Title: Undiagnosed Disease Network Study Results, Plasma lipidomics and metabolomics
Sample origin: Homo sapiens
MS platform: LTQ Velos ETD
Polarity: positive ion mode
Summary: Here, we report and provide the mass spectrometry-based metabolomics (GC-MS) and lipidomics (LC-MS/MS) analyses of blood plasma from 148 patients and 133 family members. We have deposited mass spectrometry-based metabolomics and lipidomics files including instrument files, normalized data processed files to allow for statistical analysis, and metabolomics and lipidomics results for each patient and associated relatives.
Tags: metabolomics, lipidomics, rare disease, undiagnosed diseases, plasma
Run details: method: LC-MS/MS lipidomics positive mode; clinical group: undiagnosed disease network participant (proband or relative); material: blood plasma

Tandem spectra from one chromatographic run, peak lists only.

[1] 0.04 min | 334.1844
Mass	height
97.097	398
99.045	257
101.008	436
109.046	219
111.038	200
112.920	351
115.000	346
123.096	176
131.015	80
139.047	75
141.060	96
148.986	289
155.030	150
157.044	144
167.122	222
169.078	243
171.047	425
187.101	119
204.107	130
257.178	169
267.184	76
271.148	192
289.026	80
298.323	99
299.132	279
315.346	113
316.276	428
317.157	999

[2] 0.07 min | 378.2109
Mass	height
95.085	349
97.065	633
99.044	999
101.059	480
111.080	397
115.074	605
123.080	705
131.071	364
141.091	839
143.883	324
184.874	372
262.248	424
339.287	419
360.221	405

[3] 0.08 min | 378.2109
Mass	height
97.113	134
99.044	175
111.024	140
113.122	159
114.925	141
123.072	105
125.006	122
137.038	92
141.051	94
155.100	79
157.008	164
171.152	68
181.087	72
183.017	85
214.986	64
216.881	68
248.204	65
262.289	90
275.047	74
300.167	92
315.188	267
318.046	131
333.258	107
341.987	74
343.204	224
359.673	112
360.305	999
361.145	666

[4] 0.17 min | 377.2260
Mass	height
99.093	51
123.018	61
155.123	49
175.111	51
193.132	40
195.090	40
202.983	67
205.177	60
211.239	41
215.037	48
233.116	57
241.175	38
247.145	101
263.071	60
289.234	217
303.111	39
313.337	56
317.169	465
319.143	39
329.032	38
331.248	136
333.211	233
335.163	162
341.246	145
342.195	86
349.147	82
359.143	999
360.156	396

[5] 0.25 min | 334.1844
Mass	height
97.005	353
99.073	246
101.032	334
109.040	233
111.082	104
113.057	281
115.091	336
123.032	217
127.160	69
138.984	111
141.106	195
148.980	326
155.096	134
156.983	102
167.018	290
169.067	299
171.054	527
204.094	135
229.189	84
257.274	68
267.193	89
271.215	175
289.143	128
290.190	73
299.095	194
315.208	92
316.203	337
317.135	999

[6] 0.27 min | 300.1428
Mass	height
123.004	28
128.107	23
200.082	21
208.137	23
211.136	31
212.026	27
223.180	35
225.185	39
240.212	32
254.154	101
255.177	134
257.126	32
264.145	55
265.142	77
281.328	83
282.097	294
283.093	999
283.888	64

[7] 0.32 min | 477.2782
Mass	height
123.129	77
137.115	85
195.029	81
197.044	77
255.184	94
269.127	77
271.164	154
329.209	161
343.216	79
345.194	93
347.328	91
357.181	110
371.217	112
373.325	72
389.204	87
403.226	225
405.260	72
415.342	145
417.184	374
419.284	210
424.343	83
433.190	206
435.344	70
441.257	93
442.301	133
458.348	90
459.257	999
460.278	908

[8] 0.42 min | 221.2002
Mass	height
95.127	32
113.006	66
123.112	91
125.044	118
126.982	36
133.045	127
136.948	21
139.102	34
141.176	33
145.130	33
146.916	93
149.092	24
159.146	22
161.056	231
163.032	264
164.984	75
175.082	319
177.229	122
179.056	140
185.155	64
188.985	60
193.119	116
203.111	999
204.167	165

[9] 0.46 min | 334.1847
Mass	height
97.029	282
98.950	223
100.996	246
108.970	260
111.004	184
112.946	401
114.956	305
123.004	202
124.977	97
141.080	184
149.078	213
150.988	69
155.001	74
157.049	140
166.996	270
169.011	240
170.968	437
183.097	78
187.063	90
204.017	118
225.077	69
257.043	99
271.294	105
274.035	107
289.013	117
299.093	210
316.103	339
317.083	999

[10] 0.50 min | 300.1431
Mass	height
123.098	21
139.018	25
195.947	30
211.238	23
212.270	50
222.078	46
225.190	27
236.124	27
237.129	26
240.191	86
241.209	44
245.144	21
254.159	67
255.223	157
256.311	27
257.897	24
264.165	49
265.102	21
271.326	100
282.209	459
283.181	999

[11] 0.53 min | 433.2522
Mass	height
85.107	100
127.031	121
141.162	147
165.044	66
255.151	108
271.095	59
289.227	210
305.231	69
313.151	58
321.016	160
323.121	177
329.147	89
335.102	55
343.219	55
345.271	248
355.251	74
357.325	157
369.260	61
370.290	70
371.253	64
373.179	215
375.264	194
387.357	155
389.355	97
397.461	149
398.361	116
415.207	999
416.341	944

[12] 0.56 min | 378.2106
Mass	height
95.112	183
97.052	403
99.042	445
100.971	189
111.103	159
113.060	290
115.038	488
123.058	237
126.984	139
136.944	121
137.995	120
138.991	123
141.002	389
157.023	440
169.056	135
171.047	178
182.999	114
231.102	212
248.074	184
260.206	135
262.261	110
301.284	135
315.231	135
318.200	173
332.129	131
343.204	447
360.196	999
361.171	931

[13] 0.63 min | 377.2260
Mass	height
109.034	60
123.001	82
163.059	51
168.922	82
193.074	47
209.225	47
223.085	67
235.147	52
247.154	48
271.102	130
273.309	63
275.043	90
277.101	54
289.147	185
295.233	46
313.140	81
315.390	76
317.090	257
317.820	90
319.228	67
331.226	188
333.146	86
335.264	167
341.182	139
342.285	186
359.232	999
360.271	242
367.734	45

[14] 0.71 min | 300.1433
Mass	height
121.071	49
128.020	28
186.078	30
210.021	20
211.197	30
212.170	43
223.115	51
225.160	23
236.929	68
241.247	52
254.271	67
255.137	70
264.168	100
265.139	78
266.235	23
271.318	35
282.142	295
283.152	999
300.148	316

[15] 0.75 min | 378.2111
Mass	height
97.064	990
99.044	999
101.005	297
101.059	626
113.060	612
115.075	774
123.081	397
128.929	376
131.069	427
141.090	681
141.853	283
227.048	348
253.972	368
360.108	404

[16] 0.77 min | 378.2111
Mass	height
95.120	84
97.091	176
98.982	233
100.969	214
111.075	155
113.018	124
114.975	311
123.081	174
125.004	110
129.086	80
139.052	195
141.053	222
157.050	202
171.191	63
178.039	63
248.114	97
262.285	68
290.318	89
315.064	184
320.114	90
321.012	56
332.192	75
333.174	58
334.203	102
343.023	312
346.852	62
360.303	999
361.213	710

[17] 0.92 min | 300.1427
Mass	height
140.841	21
169.166	22
181.126	22
205.198	21
212.166	50
220.161	21
223.215	24
225.223	34
226.224	39
237.253	56
240.113	33
241.156	61
242.272	45
254.279	76
255.118	101
256.110	31
258.261	22
264.171	53
265.204	44
281.321	88
282.335	334
283.241	999

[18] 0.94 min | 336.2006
Mass	height
97.030	166
99.125	115
101.065	63
112.994	132
115.042	189
123.074	184
157.024	93
164.051	55
168.999	115
191.095	76
201.170	108
222.229	62
243.030	61
245.077	63
247.932	108
251.075	83
262.216	65
273.163	99
276.165	138
278.172	73
290.182	63
291.060	71
293.198	73
294.339	58
300.048	57
301.096	390
318.161	958
319.155	999

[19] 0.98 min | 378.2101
Mass	height
97.016	258
99.064	305
100.974	135
111.101	176
113.118	199
115.057	283
123.145	244
137.179	107
139.994	93
141.135	114
142.142	174
155.127	113
156.996	305
169.176	96
211.041	89
245.305	89
248.110	191
291.185	81
293.154	97
307.226	93
315.206	190
318.139	107
320.265	92
333.280	197
342.185	108
343.147	314
360.340	999
361.238	682

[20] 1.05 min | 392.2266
Mass	height
95.072	133
99.059	127
111.064	127
112.991	260
115.063	111
127.030	99
141.125	75
149.035	364
149.982	92
157.065	186
167.085	107
173.024	94
262.181	89
279.100	104
280.213	182
304.245	79
311.187	121
329.183	214
332.238	155
334.192	92
347.202	107
348.173	79
350.222	78
351.096	119
356.342	75
357.241	328
374.219	999
375.131	873

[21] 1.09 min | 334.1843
Mass	height
95.017	101
97.098	373
99.086	207
101.069	391
108.993	261
111.023	165
113.048	226
115.127	272
122.999	155
125.073	158
131.075	99
141.058	207
149.010	290
155.057	109
157.049	107
167.047	238
169.072	383
171.005	498
187.101	79
204.178	102
257.184	167
267.243	82
271.152	143
289.288	109
299.273	232
315.302	73
316.223	387
317.230	999

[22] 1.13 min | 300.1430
Mass	height
168.114	23
169.142	24
179.022	24
182.172	32
192.219	21
199.206	22
211.125	23
221.210	21
222.130	29
225.261	32
240.159	96
241.174	70
242.081	44
254.309	175
255.264	92
264.223	22
265.185	45
282.254	424
283.228	999

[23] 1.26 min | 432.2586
Mass	height
127.077	103
141.093	173
148.893	86
169.089	98
233.205	107
275.149	83
289.072	133
301.142	99
303.191	110
321.012	185
322.936	144
333.175	105
334.722	100
343.104	83
345.191	171
347.997	139
359.178	155
371.210	106
373.197	261
375.269	91
382.248	91
388.284	147
389.155	219
391.331	156
397.195	195
398.092	178
415.141	999
416.286	861

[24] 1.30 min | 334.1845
Mass	height
97.022	442
98.986	205
101.049	369
109.018	201
111.060	196
112.977	269
115.088	302
122.983	170
124.933	117
127.002	77
131.073	130
139.046	120
141.090	152
148.979	280
153.084	120
155.120	141
156.933	203
167.073	204
169.022	356
171.079	419
204.167	138
271.074	147
274.276	98
274.958	82
289.144	90
299.188	204
316.300	260
317.157	999

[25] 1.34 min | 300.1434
Mass	height
123.008	61
146.017	27
153.006	21
168.139	20
170.117	35
171.051	37
212.083	39
237.128	22
239.188	31
240.163	58
242.107	28
254.254	88
255.193	108
258.301	44
264.320	44
265.141	59
282.071	245
283.077	999

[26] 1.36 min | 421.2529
Mass	height
137.118	44
158.130	46
217.241	58
235.145	49
249.218	42
263.273	54
273.232	42
291.214	74
301.227	48
307.339	49
309.916	53
317.256	65
333.363	111
334.327	40
339.196	45
343.325	39
345.335	81
359.353	67
361.275	272
363.304	133
367.329	54
375.287	155
376.985	93
385.369	164
386.344	62
393.319	68
403.303	999
404.276	145

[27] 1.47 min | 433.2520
Mass	height
123.091	60
141.086	75
148.848	83
241.180	59
275.210	125
289.172	185
303.148	66
305.228	76
313.234	134
321.015	200
323.009	149
326.875	65
341.390	67
345.216	251
348.246	61
359.323	91
370.403	70
371.173	70
373.214	208
374.052	58
375.149	111
387.316	151
389.214	75
397.247	237
398.308	208
411.257	67
415.229	999
416.324	827

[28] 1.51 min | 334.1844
Mass	height
97.058	372
99.072	248
101.002	383
109.034	363
110.968	204
113.060	357
115.104	216
123.045	191
131.032	91
137.007	73
139.056	102
141.075	110
149.000	277
155.082	118
157.119	120
167.075	235
169.111	331
171.002	380
183.194	105
187.103	77
204.147	147
257.244	158
267.215	62
270.886	92
274.152	146
299.183	315
316.205	340
317.151	999

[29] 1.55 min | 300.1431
Mass	height
122.890	51
132.090	32
188.119	21
212.210	21
240.088	35
241.117	33
243.213	21
254.264	88
255.185	47
256.137	37
258.004	28
263.975	57
265.084	137
282.134	377
283.101	999

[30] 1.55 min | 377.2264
Mass	height
99.041	580
119.873	584
123.080	859
137.095	892
151.942	566
162.137	592
252.951	570
289.140	999
358.876	639
359.149	803

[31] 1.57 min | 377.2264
Mass	height
151.167	54
156.967	128
158.031	135
169.095	53
171.881	87
191.110	68
193.123	67
195.083	65
207.057	81
219.106	80
245.019	59
261.171	65
265.262	66
277.278	118
289.221	121
314.264	94
315.287	66
317.085	341
319.200	215
320.144	77
331.243	101
333.212	174
335.212	72
341.254	104
342.161	155
349.166	72
359.143	999
360.155	335

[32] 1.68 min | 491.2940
Mass	height
123.042	80
251.211	88
269.073	65
273.190	97
277.165	75
289.156	73
304.919	66
345.147	73
361.193	109
371.255	136
377.286	84
393.070	110
403.233	237
407.157	97
415.294	80
417.381	92
431.243	443
432.311	108
433.150	271
445.428	152
447.111	144
448.103	81
455.285	177
456.261	180
459.096	106
473.277	999
474.306	363
483.116	175

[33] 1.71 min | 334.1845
Mass	height
95.093	98
97.002	318
99.005	188
100.985	328
109.047	201
111.022	217
113.028	247
114.968	270
123.000	135
131.006	76
141.058	106
145.007	76
149.016	258
155.095	146
157.040	308
167.001	232
169.019	349
170.954	566
204.089	140
241.158	71
257.183	78
267.076	86
271.049	194
274.133	115
289.205	69
299.177	210
315.928	466
317.085	999

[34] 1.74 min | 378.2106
Mass	height
83.076	109
97.052	129
99.058	290
109.120	143
111.036	190
113.052	312
115.007	366
123.005	369
137.046	119
141.036	300
154.967	116
157.198	133
181.073	143
183.139	203
231.098	153
238.177	127
248.195	303
315.251	192
318.055	306
319.039	111
320.161	120
325.221	171
334.329	249
342.190	165
343.166	244
348.962	183
360.225	999
361.197	956

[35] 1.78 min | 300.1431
Mass	height
109.096	26
112.010	49
124.974	48
139.023	24
156.182	24
168.133	33
173.066	28
186.033	32
198.208	23
199.252	24
200.133	23
210.989	36
212.077	87
220.084	35
222.052	25
222.947	28
225.083	45
226.083	21
239.074	37
240.163	30
243.055	40
254.212	36
255.166	63
258.943	27
265.180	27
272.947	21
282.153	564
283.109	999

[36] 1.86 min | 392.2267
Mass	height
97.031	152
99.064	170
111.024	112
113.037	196
115.082	72
123.002	152
149.029	112
149.930	177
157.035	151
167.073	157
169.169	85
170.990	104
243.073	123
262.180	88
279.192	174
279.996	108
311.061	180
329.141	233
332.144	130
333.244	126
340.923	105
348.168	139
349.097	80
351.272	98
355.940	204
357.091	331
374.219	833
375.111	999

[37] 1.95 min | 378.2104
Mass	height
85.005	85
95.053	116
97.015	195
99.005	315
100.999	227
109.082	87
111.088	130
113.012	101
115.067	209
122.981	136
141.011	165
155.083	95
157.039	95
167.045	93
171.038	123
213.075	88
248.123	152
262.197	83
290.279	139
301.140	224
315.218	138
318.062	120
320.163	179
332.091	97
333.159	236
342.907	276
360.153	999
361.139	829

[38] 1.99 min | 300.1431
Mass	height
112.001	44
123.080	52
155.139	21
181.941	24
194.184	33
200.112	24
209.061	25
214.951	30
227.083	46
236.164	22
237.085	66
240.101	118
244.295	24
254.267	58
255.204	84
258.167	20
265.245	22
268.315	71
283.207	999
284.059	33

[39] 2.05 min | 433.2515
Mass	height
127.051	90
141.086	52
210.980	60
247.150	89
275.118	116
288.993	93
320.954	179
322.984	155
329.217	87
335.183	94
341.096	82
345.207	109
359.190	64
371.240	53
373.094	227
375.206	188
382.381	78
383.983	54
387.242	85
388.369	110
389.268	74
391.125	66
391.965	103
397.009	194
398.231	100
415.147	719
416.279	999
424.426	71

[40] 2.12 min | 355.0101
Mass	height
223.151	21
239.010	60
247.120	102
247.776	25
251.023	35
265.108	31
267.020	58
293.042	370
294.071	31
295.042	607
309.086	999
310.166	26
311.167	172
319.310	34
323.318	21
337.148	849
338.208	26

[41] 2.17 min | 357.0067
Mass	height
97.111	31
126.882	23
197.118	24
221.178	28
239.065	32
240.824	53
242.111	25
247.024	150
253.067	34
268.029	35
293.068	25
293.988	53
295.068	307
295.969	171
296.950	511
298.014	44
299.111	24
309.068	39
309.955	148
311.009	999
311.980	121
313.079	140
321.197	59
322.235	38
338.099	124
339.032	668
340.043	105
347.969	87

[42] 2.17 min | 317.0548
Mass	height
170.910	27
175.170	24
189.071	47
217.094	21
239.137	53
253.229	23
255.224	33
257.077	52
261.214	28
271.025	941
272.003	24
273.155	24
280.978	35
282.072	24
284.242	24
289.053	580
299.119	999
300.171	101

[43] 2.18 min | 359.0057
Mass	height
169.099	37
187.108	27
229.040	28
241.067	27
247.162	81
253.275	27
255.098	60
257.009	28
271.156	30
282.208	26
295.184	56
296.067	87
297.038	265
298.013	158
299.008	476
300.212	34
311.983	166
313.071	588
314.164	100
315.115	85
317.225	28
323.281	53
327.188	35
331.227	31
339.040	69
340.006	232
341.152	999
342.200	281

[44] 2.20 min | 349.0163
Mass	height
88.067	55
215.106	56
231.162	33
233.137	38
261.092	221
289.257	33
291.248	28
303.263	53
305.104	999
313.235	21
316.280	32
330.357	56
331.338	228
332.207	42

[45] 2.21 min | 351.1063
Mass	height
171.120	142
173.038	28
188.996	32
191.959	28
192.095	37
201.045	51
210.127	40
217.027	241
219.041	22
235.002	25
235.038	223
248.008	30
261.017	123
262.038	61
263.033	512
305.019	21
306.030	97
307.022	999
351.102	21

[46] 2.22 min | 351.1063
Mass	height
123.026	84
149.090	58
163.116	70
164.133	54
171.043	312
189.145	95
193.104	56
210.062	339
211.142	194
218.187	214
219.259	66
235.035	60
249.028	71
262.038	107
263.030	300
275.285	50
290.230	51
291.158	94
292.184	57
293.074	318
305.313	219
306.083	184
307.003	999
315.226	89
323.239	56
331.373	74
332.265	345
333.271	960

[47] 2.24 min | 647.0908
Mass	height
231.171	107
299.155	81
305.216	59
315.226	77
317.172	102
331.123	433
347.319	284
443.244	55
464.263	52
494.397	185
495.379	102
496.317	96
529.216	302
530.267	207
539.225	335
547.245	706
557.222	94
583.338	80
585.222	61
587.310	131
597.314	86
601.161	133
603.281	50
611.237	66
614.545	98
615.331	918
629.273	999
630.294	560

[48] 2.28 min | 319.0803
Mass	height
99.001	36
157.021	63
163.174	27
184.095	24
199.213	21
201.192	26
221.250	34
271.169	44
272.155	110
273.191	67
283.316	21
287.226	22
290.235	26
291.219	26
299.223	39
300.168	155
301.185	298
302.156	999

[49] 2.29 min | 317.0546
Mass	height
231.055	9
271.050	44
289.060	187
299.044	44
317.055	999

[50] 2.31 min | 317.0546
Mass	height
122.093	37
141.117	25
162.038	36
164.914	29
178.948	22
182.041	29
189.083	66
227.136	29
243.192	32
245.096	50
253.124	43
255.135	55
256.138	72
257.220	29
259.170	43
271.120	927
272.080	52
275.133	25
281.130	50
282.248	43
285.179	63
289.089	495
297.187	35
298.199	219
299.082	999
300.023	155
301.001	85
301.926	48

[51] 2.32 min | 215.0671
Mass	height
71.087	59
83.035	162
96.976	103
101.020	211
119.006	999
137.090	28
165.012	120
182.974	39
184.984	27
197.035	44
